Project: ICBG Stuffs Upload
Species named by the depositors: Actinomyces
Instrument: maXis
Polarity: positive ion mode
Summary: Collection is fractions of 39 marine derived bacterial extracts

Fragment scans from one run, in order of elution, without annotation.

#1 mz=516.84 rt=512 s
158.97 : 308; 168.28 : 285; 179.18 : 256; 184.89 : 273; 193.08 : 267; 223.07 : 313; 226.96 : 261; 240.09 : 290; 373.20 : 261; 429.28 : 343; 479.31 : 279; 487.65 : 377; 516.84 : 999; 517.23 : 348

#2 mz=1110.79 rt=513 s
74.19 : 513; 184.82 : 487; 226.95 : 999; 283.08 : 382; 307.14 : 382; 312.87 : 391; 362.91 : 382; 362.94 : 669; 430.91 : 903; 487.40 : 408; 566.97 : 478; 570.26 : 408; 654.01 : 434; 660.49 : 417

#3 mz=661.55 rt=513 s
53.25 : 415; 137.07 : 387; 139.04 : 366; 184.89 : 359; 204.83 : 359; 207.07 : 345; 280.00 : 373; 302.22 : 359; 347.30 : 345; 561.37 : 352; 628.90 : 725; 658.62 : 514; 661.56 : 999; 661.60 : 577

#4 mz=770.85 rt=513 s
86.05 : 120; 136.92 : 128; 158.96 : 379; 226.95 : 999; 227.96 : 133; 249.14 : 135; 279.12 : 253; 304.85 : 133; 306.94 : 128; 320.86 : 151; 388.85 : 166; 409.94 : 146; 750.18 : 133; 767.64 : 171

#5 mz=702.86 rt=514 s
158.96 : 183; 222.58 : 107; 226.95 : 999; 263.13 : 148; 265.18 : 105; 360.90 : 103; 435.78 : 113; 446.07 : 144; 670.95 : 105; 689.64 : 142; 699.67 : 208; 699.99 : 113; 700.46 : 171; 700.95 : 109

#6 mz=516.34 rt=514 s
176.07 : 173; 222.91 : 177; 305.12 : 173; 310.14 : 170; 333.21 : 166; 372.18 : 166; 389.37 : 173; 481.81 : 200; 496.24 : 256; 514.36 : 219; 514.42 : 189; 516.16 : 222; 516.35 : 999; 516.42 : 381

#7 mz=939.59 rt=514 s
105.47 : 242; 158.96 : 232; 172.16 : 237; 219.17 : 391; 226.95 : 588; 243.93 : 247; 259.91 : 247; 330.93 : 267; 362.92 : 727; 430.92 : 326; 670.57 : 232; 873.55 : 247; 939.59 : 999; 939.65 : 386

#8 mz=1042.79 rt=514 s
68.47 : 170; 139.07 : 170; 148.78 : 166; 187.14 : 166; 226.95 : 999; 227.96 : 224; 280.91 : 177; 362.93 : 313; 375.26 : 170; 430.92 : 459; 477.19 : 190; 498.90 : 285; 737.99 : 190; 751.52 : 173

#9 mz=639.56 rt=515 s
109.10 : 232; 115.09 : 999; 116.07 : 236; 158.97 : 182; 226.96 : 190; 351.30 : 236; 365.32 : 206; 366.30 : 332; 366.33 : 349; 369.31 : 185; 383.32 : 342; 401.35 : 175; 606.41 : 182; 639.56 : 168

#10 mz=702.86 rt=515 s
95.79 : 90; 158.96 : 215; 159.97 : 102; 183.75 : 112; 207.36 : 90; 222.12 : 98; 226.95 : 999; 377.27 : 94; 469.33 : 94; 529.49 : 116; 659.29 : 116; 671.43 : 116; 690.13 : 92; 699.61 : 124

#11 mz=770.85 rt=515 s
106.96 : 184; 151.04 : 162; 158.96 : 843; 201.59 : 184; 224.95 : 162; 226.95 : 999; 289.15 : 168; 294.94 : 187; 360.28 : 184; 362.92 : 333; 428.92 : 190; 594.41 : 184; 701.77 : 180; 770.64 : 174

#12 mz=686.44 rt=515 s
208.95 : 400; 253.16 : 483; 335.11 : 416; 413.28 : 450; 489.86 : 391; 655.04 : 483; 662.15 : 508; 683.45 : 600; 683.53 : 783; 683.64 : 416; 684.66 : 475; 684.79 : 408; 686.45 : 999; 686.55 : 425

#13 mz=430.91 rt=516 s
74.99 : 165; 90.98 : 260; 131.76 : 190; 158.96 : 999; 205.10 : 165; 226.95 : 611; 230.85 : 223; 237.11 : 210; 277.16 : 165; 317.17 : 210; 343.17 : 173; 363.24 : 190; 429.23 : 182; 431.27 : 173

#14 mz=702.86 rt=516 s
158.96 : 747; 182.35 : 135; 195.13 : 128; 226.95 : 999; 251.03 : 119; 291.15 : 135; 344.15 : 128; 361.21 : 122; 362.93 : 322; 491.67 : 149; 659.30 : 248; 668.15 : 142; 677.29 : 272; 702.80 : 133

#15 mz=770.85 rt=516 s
58.15 : 123; 125.50 : 125; 158.97 : 388; 159.97 : 135; 226.60 : 123; 226.95 : 999; 227.95 : 155; 239.09 : 150; 362.92 : 194; 386.45 : 128; 394.33 : 123; 624.91 : 130; 637.45 : 155; 738.98 : 128

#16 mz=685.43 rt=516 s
79.42 : 388; 95.80 : 402; 158.96 : 381; 226.95 : 446; 277.02 : 388; 357.29 : 431; 427.29 : 604; 655.93 : 395; 683.52 : 481; 683.54 : 999; 683.63 : 503; 683.80 : 503; 685.43 : 992; 685.62 : 381

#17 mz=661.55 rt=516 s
137.07 : 711; 158.97 : 690; 252.90 : 515; 290.33 : 618; 321.13 : 505; 485.11 : 494; 547.41 : 515; 626.41 : 515; 629.40 : 556; 658.62 : 659; 659.98 : 556; 661.45 : 566; 661.48 : 690; 661.56 : 999

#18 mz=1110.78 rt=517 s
158.96 : 158; 207.62 : 271; 226.95 : 999; 226.98 : 154; 294.94 : 151; 309.21 : 158; 362.94 : 199; 430.93 : 214; 447.37 : 151; 498.89 : 224; 566.89 : 173; 634.87 : 205; 640.59 : 154; 684.71 : 176

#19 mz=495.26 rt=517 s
46.30 : 229; 90.98 : 197; 113.39 : 220; 139.07 : 252; 158.96 : 999; 195.10 : 202; 216.86 : 197; 226.95 : 376; 266.47 : 192; 270.31 : 197; 382.23 : 229; 439.22 : 266; 495.27 : 532; 495.31 : 197

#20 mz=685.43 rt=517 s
158.96 : 434; 177.05 : 348; 313.31 : 331; 329.21 : 315; 348.31 : 331; 413.27 : 375; 427.28 : 380; 441.28 : 293; 633.42 : 310; 664.78 : 293; 683.52 : 375; 683.58 : 353; 685.43 : 999; 685.52 : 293

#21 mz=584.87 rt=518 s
71.67 : 382; 122.83 : 347; 158.96 : 596; 175.03 : 333; 215.12 : 333; 311.93 : 347; 315.21 : 326; 385.18 : 326; 548.39 : 478; 549.84 : 409; 554.89 : 347; 582.90 : 562; 584.71 : 382; 584.88 : 999

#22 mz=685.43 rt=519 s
152.14 : 282; 177.07 : 293; 226.96 : 502; 235.77 : 298; 314.13 : 340; 370.26 : 356; 413.27 : 324; 427.29 : 350; 528.41 : 288; 683.43 : 288; 683.53 : 288; 683.65 : 408; 685.44 : 999; 685.58 : 403

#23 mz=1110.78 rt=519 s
212.26 : 162; 226.95 : 999; 234.15 : 165; 275.70 : 159; 286.96 : 172; 385.27 : 172; 430.91 : 328; 439.34 : 184; 498.89 : 328; 566.88 : 334; 582.34 : 199; 634.87 : 184; 685.43 : 150; 790.82 : 239

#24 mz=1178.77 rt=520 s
158.96 : 196; 165.40 : 200; 200.66 : 241; 226.95 : 999; 227.96 : 200; 261.20 : 208; 294.94 : 265; 362.92 : 347; 366.89 : 232; 430.92 : 449; 431.92 : 294; 669.52 : 200; 819.64 : 204; 920.73 : 294

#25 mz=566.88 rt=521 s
113.96 : 174; 128.11 : 206; 132.02 : 250; 136.06 : 198; 158.96 : 999; 172.12 : 166; 226.95 : 860; 227.95 : 186; 233.15 : 198; 407.24 : 166; 497.41 : 170; 512.53 : 170; 530.28 : 214; 542.69 : 266

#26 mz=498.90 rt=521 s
90.99 : 184; 158.12 : 192; 158.97 : 999; 171.04 : 221; 184.88 : 291; 219.11 : 180; 226.94 : 319; 226.95 : 442; 309.15 : 184; 345.17 : 192; 496.31 : 217; 496.44 : 221; 496.86 : 201; 497.32 : 201

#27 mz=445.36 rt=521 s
55.32 : 184; 109.03 : 210; 167.60 : 190; 178.99 : 190; 199.05 : 210; 207.10 : 184; 226.96 : 241; 248.13 : 215; 359.25 : 184; 383.14 : 195; 387.32 : 210; 443.19 : 230; 445.32 : 200; 445.36 : 999

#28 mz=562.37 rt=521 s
52.29 : 385; 97.11 : 362; 135.12 : 378; 158.96 : 999; 198.51 : 401; 226.95 : 645; 321.71 : 393; 339.17 : 535; 347.30 : 464; 375.31 : 378; 402.83 : 409; 469.33 : 425; 543.41 : 425; 562.37 : 566

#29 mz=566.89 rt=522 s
77.01 : 207; 80.00 : 216; 90.98 : 225; 120.13 : 288; 158.96 : 833; 160.97 : 225; 169.04 : 220; 200.14 : 261; 222.01 : 234; 226.95 : 999; 292.92 : 266; 331.26 : 211; 503.30 : 252; 540.32 : 234

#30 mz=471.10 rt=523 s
77.11 : 285; 116.05 : 720; 135.00 : 292; 172.11 : 999; 173.13 : 320; 238.11 : 320; 269.02 : 326; 416.32 : 306; 427.22 : 326; 468.30 : 285; 468.80 : 360; 469.39 : 462; 471.18 : 326; 471.41 : 326

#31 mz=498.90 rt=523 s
65.70 : 255; 121.95 : 245; 158.96 : 999; 159.97 : 235; 162.94 : 215; 181.18 : 210; 183.46 : 205; 184.88 : 230; 226.96 : 694; 230.93 : 230; 296.63 : 250; 347.34 : 250; 417.44 : 205; 496.83 : 315

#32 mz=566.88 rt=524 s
72.65 : 177; 86.46 : 177; 90.97 : 199; 140.98 : 190; 151.15 : 212; 158.96 : 999; 207.12 : 186; 226.95 : 601; 230.92 : 265; 279.64 : 199; 316.20 : 221; 434.25 : 190; 482.34 : 199; 564.35 : 411

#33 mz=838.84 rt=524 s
91.19 : 87; 158.97 : 330; 226.95 : 999; 236.43 : 94; 293.88 : 96; 294.94 : 251; 362.92 : 276; 367.68 : 101; 430.92 : 232; 446.89 : 110; 483.26 : 101; 523.32 : 96; 665.75 : 98; 838.60 : 141

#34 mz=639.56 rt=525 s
53.59 : 178; 106.93 : 169; 113.07 : 175; 115.09 : 999; 116.07 : 492; 158.96 : 200; 250.26 : 169; 251.23 : 227; 351.29 : 184; 366.30 : 452; 377.23 : 169; 383.33 : 261; 614.75 : 188; 639.49 : 264

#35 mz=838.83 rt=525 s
55.57 : 112; 158.96 : 322; 172.97 : 105; 201.49 : 112; 226.60 : 120; 226.95 : 999; 235.11 : 118; 268.27 : 105; 294.94 : 271; 362.92 : 237; 430.92 : 293; 498.89 : 118; 615.85 : 112; 716.83 : 122

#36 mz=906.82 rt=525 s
121.62 : 95; 158.97 : 570; 226.95 : 999; 227.95 : 143; 303.15 : 100; 362.92 : 420; 430.91 : 141; 498.91 : 119; 565.52 : 109; 585.36 : 96; 634.90 : 91; 651.41 : 91; 703.88 : 93; 873.07 : 88

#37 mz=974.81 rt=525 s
73.55 : 146; 113.98 : 152; 128.45 : 152; 158.96 : 659; 160.97 : 182; 217.74 : 171; 226.95 : 999; 227.95 : 146; 335.13 : 132; 362.92 : 351; 430.92 : 519; 431.92 : 132; 526.21 : 135; 565.31 : 146

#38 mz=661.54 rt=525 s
135.01 : 304; 137.07 : 999; 208.03 : 282; 225.09 : 282; 251.15 : 315; 252.88 : 288; 339.33 : 315; 375.27 : 310; 495.28 : 299; 599.44 : 271; 633.92 : 299; 658.50 : 358; 661.48 : 277; 661.54 : 413

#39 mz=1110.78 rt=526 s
83.83 : 239; 150.98 : 220; 153.73 : 272; 158.96 : 344; 200.97 : 249; 226.95 : 999; 226.99 : 239; 227.96 : 268; 362.92 : 445; 427.21 : 239; 430.90 : 937; 531.14 : 249; 677.48 : 225; 683.54 : 229

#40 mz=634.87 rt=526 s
115.09 : 185; 119.83 : 198; 133.10 : 192; 156.16 : 188; 158.96 : 972; 226.95 : 999; 227.96 : 404; 310.11 : 175; 311.29 : 175; 517.55 : 175; 525.38 : 219; 534.48 : 185; 569.53 : 188; 590.30 : 185

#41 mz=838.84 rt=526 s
105.24 : 120; 146.65 : 112; 158.97 : 576; 167.07 : 141; 188.06 : 131; 226.95 : 999; 227.96 : 175; 294.94 : 177; 313.88 : 115; 362.92 : 397; 414.24 : 122; 430.91 : 251; 431.92 : 131; 575.37 : 122

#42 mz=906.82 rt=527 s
64.57 : 181; 158.96 : 155; 159.98 : 178; 226.95 : 999; 227.95 : 178; 228.95 : 175; 362.92 : 592; 371.19 : 165; 384.94 : 158; 388.84 : 175; 430.91 : 323; 434.85 : 168; 498.91 : 200; 789.59 : 171

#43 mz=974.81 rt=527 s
90.98 : 275; 226.95 : 999; 228.96 : 245; 288.52 : 265; 308.16 : 235; 340.16 : 235; 357.34 : 230; 362.93 : 684; 430.67 : 270; 430.91 : 544; 431.00 : 305; 498.90 : 535; 566.87 : 335; 683.54 : 255

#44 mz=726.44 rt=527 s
129.07 : 297; 134.11 : 302; 143.09 : 427; 158.11 : 286; 158.96 : 443; 198.07 : 270; 223.15 : 362; 275.19 : 297; 284.84 : 275; 685.44 : 999; 686.44 : 778; 690.13 : 308; 691.91 : 286; 702.79 : 302

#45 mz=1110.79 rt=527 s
71.43 : 290; 77.99 : 308; 82.91 : 290; 226.95 : 900; 226.98 : 314; 243.95 : 302; 362.93 : 999; 430.92 : 407; 465.22 : 290; 498.89 : 506; 566.89 : 493; 566.93 : 333; 724.77 : 302; 1016.62 : 333

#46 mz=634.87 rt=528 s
78.24 : 133; 94.67 : 161; 128.45 : 184; 158.97 : 999; 160.97 : 228; 185.88 : 136; 193.19 : 141; 226.95 : 891; 259.07 : 136; 283.27 : 136; 397.32 : 143; 398.90 : 149; 633.12 : 184; 634.75 : 146

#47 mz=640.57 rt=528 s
115.09 : 999; 116.07 : 419; 274.18 : 302; 283.27 : 331; 312.31 : 297; 351.31 : 375; 365.32 : 779; 366.31 : 327; 371.16 : 336; 371.33 : 400; 384.34 : 463; 619.76 : 302; 640.42 : 395; 640.96 : 385

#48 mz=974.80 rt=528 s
158.96 : 200; 197.44 : 139; 226.95 : 999; 230.94 : 146; 289.12 : 142; 294.94 : 195; 362.93 : 297; 382.36 : 125; 430.92 : 425; 498.90 : 190; 591.82 : 135; 678.87 : 118; 716.18 : 144; 806.03 : 130

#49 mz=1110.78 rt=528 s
100.26 : 225; 112.18 : 248; 225.11 : 248; 226.95 : 999; 362.93 : 706; 397.23 : 225; 430.91 : 760; 449.26 : 220; 498.91 : 468; 566.94 : 301; 634.88 : 450; 778.29 : 220; 847.21 : 230; 892.35 : 225

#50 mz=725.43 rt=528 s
133.11 : 245; 143.10 : 245; 226.96 : 299; 305.16 : 268; 385.17 : 361; 685.28 : 245; 685.44 : 999; 686.44 : 339; 723.78 : 299; 725.47 : 285; 725.52 : 263; 725.58 : 250; 725.63 : 334; 725.67 : 339

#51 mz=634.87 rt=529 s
55.42 : 160; 115.09 : 451; 116.07 : 297; 116.09 : 182; 158.96 : 999; 167.58 : 176; 226.95 : 826; 257.15 : 157; 277.15 : 170; 347.31 : 215; 417.42 : 154; 633.16 : 497; 633.22 : 185; 635.16 : 612

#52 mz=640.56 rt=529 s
115.09 : 999; 135.02 : 262; 141.09 : 254; 162.94 : 433; 268.28 : 275; 283.27 : 341; 311.29 : 312; 352.28 : 425; 365.32 : 283; 379.33 : 570; 383.34 : 333; 385.40 : 270; 387.33 : 329; 640.44 : 246

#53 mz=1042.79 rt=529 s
52.35 : 147; 60.09 : 147; 158.97 : 251; 226.95 : 999; 276.50 : 139; 362.93 : 237; 411.21 : 136; 430.91 : 399; 432.97 : 139; 498.90 : 225; 499.90 : 185; 502.96 : 141; 702.86 : 185; 719.72 : 141

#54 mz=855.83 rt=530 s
94.48 : 366; 158.96 : 762; 219.13 : 374; 226.95 : 999; 243.98 : 374; 294.94 : 351; 362.94 : 618; 403.86 : 374; 553.79 : 420; 781.71 : 359; 853.59 : 526; 853.67 : 496; 855.55 : 404; 855.76 : 412

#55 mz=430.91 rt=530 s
54.27 : 300; 55.69 : 433; 87.11 : 308; 90.97 : 350; 97.06 : 475; 123.08 : 416; 158.96 : 999; 179.68 : 300; 184.89 : 358; 187.05 : 433; 226.96 : 341; 331.22 : 325; 345.20 : 341; 361.27 : 316

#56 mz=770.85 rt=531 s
143.08 : 110; 158.97 : 336; 159.96 : 180; 162.94 : 120; 193.08 : 110; 226.56 : 122; 226.95 : 999; 240.88 : 135; 289.21 : 122; 362.93 : 487; 362.98 : 113; 381.14 : 120; 436.27 : 131; 770.52 : 117

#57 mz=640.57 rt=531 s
115.09 : 999; 116.07 : 832; 135.12 : 347; 149.13 : 443; 219.10 : 347; 237.24 : 383; 283.27 : 891; 365.32 : 389; 383.33 : 431; 435.04 : 389; 447.29 : 401; 638.77 : 353; 640.43 : 431; 640.56 : 490

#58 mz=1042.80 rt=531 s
70.26 : 161; 71.91 : 145; 158.97 : 225; 195.09 : 139; 226.95 : 999; 227.96 : 200; 296.93 : 139; 362.93 : 228; 412.84 : 150; 430.91 : 273; 527.15 : 145; 566.87 : 150; 634.92 : 211; 799.90 : 161

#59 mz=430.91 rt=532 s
87.25 : 227; 90.98 : 435; 158.96 : 889; 169.68 : 227; 182.90 : 234; 226.95 : 999; 311.30 : 383; 311.80 : 246; 312.31 : 344; 345.26 : 260; 403.23 : 350; 429.33 : 285; 431.25 : 246; 431.31 : 337

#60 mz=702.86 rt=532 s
93.84 : 121; 158.96 : 761; 160.98 : 121; 216.69 : 132; 226.95 : 999; 230.94 : 119; 240.91 : 112; 252.89 : 126; 253.10 : 112; 301.22 : 141; 362.93 : 254; 422.87 : 126; 699.84 : 110; 702.53 : 155

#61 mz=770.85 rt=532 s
48.78 : 91; 145.23 : 98; 158.56 : 97; 158.96 : 197; 193.09 : 86; 226.95 : 999; 227.96 : 161; 264.20 : 102; 267.16 : 98; 276.81 : 104; 362.92 : 98; 439.14 : 98; 671.65 : 102; 745.86 : 115

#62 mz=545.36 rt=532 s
66.02 : 152; 79.38 : 106; 140.95 : 104; 214.12 : 106; 227.88 : 116; 247.92 : 111; 252.17 : 123; 252.87 : 101; 386.41 : 104; 542.82 : 109; 543.37 : 109; 543.45 : 350; 545.36 : 999; 545.49 : 106

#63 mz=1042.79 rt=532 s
54.18 : 190; 64.05 : 168; 141.05 : 155; 158.97 : 251; 191.07 : 152; 226.95 : 999; 229.84 : 135; 297.07 : 144; 362.93 : 326; 430.91 : 500; 498.91 : 221; 509.12 : 138; 566.90 : 317; 684.52 : 135

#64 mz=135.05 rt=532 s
92.05 : 515; 113.24 : 299; 117.92 : 330; 120.08 : 412; 121.09 : 999; 132.12 : 51

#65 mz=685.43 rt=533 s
259.05 : 162; 336.67 : 175; 352.17 : 147; 352.20 : 159; 379.48 : 169; 427.29 : 172; 428.32 : 153; 601.54 : 159; 625.80 : 150; 649.43 : 165; 650.93 : 159; 683.52 : 202; 683.56 : 178; 685.44 : 999

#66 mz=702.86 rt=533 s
123.13 : 113; 158.96 : 414; 193.09 : 106; 209.71 : 104; 226.95 : 999; 359.30 : 100; 451.92 : 98; 606.42 : 98; 699.48 : 213; 699.56 : 135; 699.96 : 102; 700.48 : 110; 700.64 : 107; 702.48 : 176

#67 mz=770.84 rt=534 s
54.51 : 114; 96.19 : 125; 139.38 : 121; 158.97 : 280; 194.10 : 130; 226.95 : 999; 227.96 : 116; 230.93 : 162; 362.93 : 260; 399.31 : 118; 409.86 : 121; 725.49 : 143; 741.83 : 130; 768.72 : 146

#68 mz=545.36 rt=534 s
149.13 : 177; 160.98 : 200; 178.99 : 185; 217.08 : 181; 226.96 : 170; 375.35 : 241; 380.25 : 192; 470.84 : 234; 513.81 : 173; 543.04 : 241; 545.03 : 173; 545.37 : 999; 545.42 : 238; 545.47 : 279

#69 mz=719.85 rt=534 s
107.97 : 296; 158.97 : 999; 218.89 : 296; 226.95 : 301; 242.93 : 254; 250.16 : 291; 315.21 : 264; 330.90 : 301; 330.93 : 285; 362.19 : 254; 413.28 : 312; 525.33 : 259; 698.79 : 312; 717.46 : 307

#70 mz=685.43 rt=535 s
126.87 : 93; 158.97 : 133; 235.10 : 104; 413.28 : 94; 427.30 : 104; 531.33 : 88; 653.47 : 90; 660.42 : 101; 683.49 : 109; 683.50 : 106; 683.55 : 138; 683.64 : 102; 685.43 : 999; 685.52 : 152

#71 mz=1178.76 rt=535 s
105.16 : 257; 158.96 : 519; 226.95 : 999; 270.98 : 242; 363.93 : 504; 387.21 : 297; 430.92 : 599; 431.94 : 257; 498.90 : 361; 548.85 : 252; 566.88 : 445; 632.75 : 252; 635.63 : 262; 1084.80 : 277

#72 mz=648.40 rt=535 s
86.61 : 426; 137.07 : 360; 225.00 : 340; 226.95 : 999; 230.93 : 373; 242.85 : 346; 277.93 : 400; 298.92 : 353; 433.22 : 386; 629.42 : 380; 645.54 : 420; 646.45 : 346; 648.37 : 606; 648.42 : 786

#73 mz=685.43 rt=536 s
82.35 : 92; 98.14 : 86; 158.96 : 136; 226.95 : 163; 244.70 : 88; 251.13 : 117; 442.30 : 86; 659.44 : 86; 669.65 : 86; 683.50 : 91; 683.58 : 140; 683.62 : 99; 685.43 : 999; 685.53 : 133

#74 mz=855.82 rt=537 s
90.73 : 264; 158.96 : 276; 175.04 : 321; 226.95 : 999; 243.94 : 494; 294.94 : 270; 362.96 : 299; 430.92 : 281; 467.27 : 276; 467.87 : 379; 575.17 : 281; 853.61 : 649; 853.71 : 413; 855.55 : 321

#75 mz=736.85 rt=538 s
131.10 : 421; 140.96 : 374; 147.09 : 367; 158.96 : 591; 225.07 : 380; 226.95 : 999; 233.08 : 380; 307.16 : 347; 530.67 : 360; 704.40 : 353; 717.42 : 340; 733.54 : 360; 736.50 : 476; 737.01 : 408

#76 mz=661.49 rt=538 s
137.07 : 318; 158.96 : 543; 161.06 : 306; 225.07 : 323; 226.95 : 693; 252.88 : 462; 308.10 : 283; 434.89 : 318; 439.19 : 462; 440.21 : 318; 655.44 : 306; 659.49 : 358; 661.48 : 999; 661.54 : 370

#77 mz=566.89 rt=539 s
51.76 : 183; 91.80 : 176; 97.06 : 211; 110.76 : 199; 137.13 : 172; 137.89 : 199; 158.97 : 901; 161.10 : 203; 226.95 : 999; 247.92 : 195; 355.31 : 180; 382.24 : 183; 536.87 : 203; 564.47 : 176

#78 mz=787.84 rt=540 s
90.97 : 157; 104.95 : 138; 107.97 : 143; 124.09 : 174; 203.05 : 152; 226.95 : 999; 307.16 : 140; 434.88 : 140; 513.40 : 216; 664.80 : 138; 690.42 : 146; 757.52 : 182; 784.67 : 146; 785.01 : 149

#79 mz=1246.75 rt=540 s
226.95 : 999; 243.94 : 208; 283.13 : 251; 298.96 : 208; 315.16 : 191; 320.86 : 217; 362.93 : 187; 363.95 : 221; 430.91 : 599; 498.91 : 213; 543.21 : 191; 566.89 : 183; 617.90 : 187; 763.47 : 187

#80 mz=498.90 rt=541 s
158.96 : 849; 159.97 : 182; 184.89 : 158; 206.16 : 210; 226.95 : 999; 243.13 : 190; 245.07 : 178; 403.37 : 243; 443.31 : 170; 469.25 : 170; 496.29 : 162; 496.82 : 182; 497.32 : 166; 499.27 : 214

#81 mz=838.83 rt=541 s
51.41 : 124; 58.80 : 113; 104.93 : 107; 135.04 : 120; 158.96 : 371; 173.08 : 143; 226.95 : 999; 227.96 : 149; 228.96 : 113; 294.94 : 178; 318.97 : 132; 362.93 : 558; 430.91 : 355; 608.72 : 115

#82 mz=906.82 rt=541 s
74.95 : 104; 75.76 : 85; 106.32 : 110; 158.96 : 279; 226.95 : 999; 294.94 : 176; 303.16 : 90; 311.70 : 90; 333.94 : 97; 362.92 : 531; 430.91 : 284; 430.97 : 87; 431.91 : 85; 702.86 : 94

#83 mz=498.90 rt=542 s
59.96 : 150; 90.98 : 179; 158.96 : 999; 178.99 : 229; 184.88 : 286; 198.50 : 211; 216.71 : 233; 226.95 : 551; 230.96 : 186; 250.89 : 175; 254.10 : 158; 366.35 : 193; 445.39 : 175; 464.73 : 200

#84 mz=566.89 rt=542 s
74.12 : 164; 90.98 : 188; 141.16 : 171; 144.94 : 188; 158.96 : 908; 159.03 : 164; 162.94 : 195; 192.75 : 157; 226.89 : 153; 226.95 : 999; 230.93 : 219; 496.32 : 188; 563.38 : 285; 566.71 : 153

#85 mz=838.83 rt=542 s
54.30 : 95; 54.71 : 89; 90.98 : 100; 113.62 : 98; 158.96 : 707; 161.04 : 100; 226.95 : 999; 230.94 : 97; 294.93 : 160; 329.25 : 126; 362.93 : 434; 383.15 : 106; 430.91 : 354; 598.73 : 100

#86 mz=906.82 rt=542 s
158.96 : 188; 159.97 : 95; 226.95 : 999; 226.99 : 93; 294.94 : 173; 362.93 : 211; 363.92 : 90; 406.89 : 91; 430.91 : 227; 465.25 : 88; 472.89 : 88; 499.28 : 86; 761.59 : 88; 884.88 : 101

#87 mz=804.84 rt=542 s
58.03 : 314; 158.96 : 634; 226.95 : 999; 249.21 : 291; 329.24 : 371; 329.29 : 314; 363.91 : 297; 423.57 : 280; 430.89 : 320; 440.18 : 268; 465.22 : 308; 717.13 : 320; 758.64 : 280; 804.52 : 274

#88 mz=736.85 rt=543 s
158.97 : 611; 159.96 : 491; 163.00 : 650; 197.11 : 380; 226.95 : 999; 257.09 : 389; 329.24 : 729; 339.30 : 460; 362.93 : 531; 397.23 : 611; 430.90 : 674; 548.09 : 373; 697.76 : 404; 736.79 : 404

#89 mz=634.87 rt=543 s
59.90 : 157; 70.86 : 154; 93.62 : 157; 133.03 : 154; 158.96 : 923; 193.98 : 174; 226.95 : 999; 329.23 : 215; 330.27 : 256; 362.92 : 177; 373.34 : 180; 379.02 : 160; 609.77 : 165; 634.75 : 186

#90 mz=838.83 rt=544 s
158.96 : 438; 190.23 : 123; 206.58 : 183; 208.57 : 145; 226.95 : 999; 227.95 : 255; 329.25 : 168; 330.23 : 128; 339.93 : 165; 362.93 : 398; 430.90 : 310; 537.25 : 125; 590.84 : 143; 706.53 : 130

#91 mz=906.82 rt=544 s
87.70 : 110; 158.96 : 349; 226.95 : 999; 294.94 : 274; 308.86 : 106; 329.25 : 191; 362.92 : 205; 362.96 : 128; 430.91 : 177; 437.20 : 108; 465.21 : 110; 467.22 : 120; 534.97 : 138; 669.17 : 114
